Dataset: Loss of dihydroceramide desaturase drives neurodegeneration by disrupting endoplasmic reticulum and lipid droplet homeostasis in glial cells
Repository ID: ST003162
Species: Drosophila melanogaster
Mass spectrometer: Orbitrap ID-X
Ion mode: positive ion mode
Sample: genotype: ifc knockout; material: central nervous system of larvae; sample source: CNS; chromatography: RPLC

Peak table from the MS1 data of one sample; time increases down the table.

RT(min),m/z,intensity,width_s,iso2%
17.30,713.557,2.9e5,7,10
17.30,829.679,2.9e5,6,-
17.30,550.556,9.5e4,5,-
17.30,1478.090,7.5e4,5,-
17.30,812.511,7.1e4,6,-
17.30,834.493,6.5e4,7,-
17.30,767.517,4.7e4,5,-
17.31,683.593,9.0e4,7,-
17.31,817.670,4.4e4,6,-
17.31,684.614,2.6e5,8,-
17.31,735.538,8.4e4,7,-
17.31,770.569,6.4e4,7,23
17.32,726.661,6.2e4,8,-
17.32,708.415,4.1e4,5,-
17.33,857.500,1.1e5,8,14
17.33,697.609,8.4e4,8,-
17.33,661.538,7.8e4,7,-
17.33,948.486,6.4e4,8,-
17.33,970.468,5.5e4,7,-
17.34,732.553,2.7e5,10,-
17.34,635.536,4.1e4,5,-
17.35,622.540,2.8e5,5,10
17.35,594.509,2.2e5,5,8
17.35,664.587,1.1e5,6,-
17.35,543.342,4.2e4,10,-
17.36,621.520,4.9e4,5,-
17.37,599.465,1.3e5,5,-
17.37,755.622,4.4e4,4,-
17.39,754.619,7.0e4,6,-
17.43,253.239,6.6e4,16,-
17.43,242.917,9.0e4,26,-
17.45,613.480,4.2e4,7,-
17.45,220.935,1.1e5,28,-
17.45,609.528,5.2e4,6,-
17.46,225.207,8.7e4,28,-
17.47,746.606,1.4e5,10,13
17.47,608.525,1.3e5,6,-
17.47,288.922,4.2e4,28,-
17.51,620.525,2.7e5,6,-
17.51,648.556,2.5e5,5,8
17.51,691.487,8.6e4,5,-
17.51,661.551,5.6e4,5,-
17.51,690.603,1.2e5,5,16
17.51,647.536,5.1e4,6,-
17.51,704.619,4.1e4,4,-
17.52,625.480,2.4e5,5,-
17.52,775.677,4.4e4,6,-
17.53,621.528,1.1e5,6,-
17.53,1070.641,6.5e4,8,43
17.53,752.601,1.8e5,6,12
17.53,327.895,5.2e4,25,-
17.55,754.536,1.6e5,6,11
17.56,776.517,7.0e4,6,-
17.56,1029.321,6.5e4,5,-
17.57,1039.314,2.2e5,6,85
17.58,864.266,2.0e5,5,56
17.58,1028.321,1.1e5,4,-
17.58,1048.813,9.9e4,7,26
17.58,525.412,5.9e4,6,-
17.58,1026.324,5.5e4,4,-
17.59,891.277,1.3e5,5,62
17.60,524.910,7.5e4,7,-
17.62,450.431,1.1e5,6,-
17.62,584.572,8.6e4,6,-
17.63,762.600,2.4e5,8,-
17.63,627.640,1.3e5,5,-
17.63,641.655,8.3e4,6,12
17.63,626.647,8.2e4,16,-
17.63,585.593,6.7e4,5,-
17.63,539.542,6.6e4,14,-
17.63,684.614,7.5e4,6,-
17.63,656.582,5.3e4,6,-
17.65,763.604,1.2e5,8,-
17.65,522.525,7.0e4,5,-
17.65,770.569,1.6e5,6,13
17.65,610.624,9.0e4,19,-
17.67,678.543,1.4e5,6,-
17.67,559.517,1.3e5,14,10
17.67,595.588,1.0e5,18,-
17.67,702.543,1.8e5,6,-
17.67,581.573,5.5e4,20,-
17.69,584.600,4.0e4,16,-
17.72,710.593,8.4e4,6,15
17.72,738.624,5.6e4,4,-
17.73,691.487,8.0e4,7,-
17.74,602.518,7.8e4,5,-
17.75,537.395,2.3e5,5,5
17.75,532.439,1.8e5,6,-
17.75,515.413,1.6e5,6,6
17.75,596.592,4.3e4,16,-
17.79,810.598,2.8e5,7,-
17.79,635.544,4.3e4,7,-
17.79,895.575,6.6e4,7,-
17.79,639.496,6.2e4,4,-
17.79,895.470,4.8e4,7,-
17.81,742.514,1.2e5,6,-
17.81,634.540,1.0e5,7,-
17.81,827.483,7.1e4,8,-
17.81,708.571,4.7e4,6,-
17.82,788.511,1.4e5,7,11
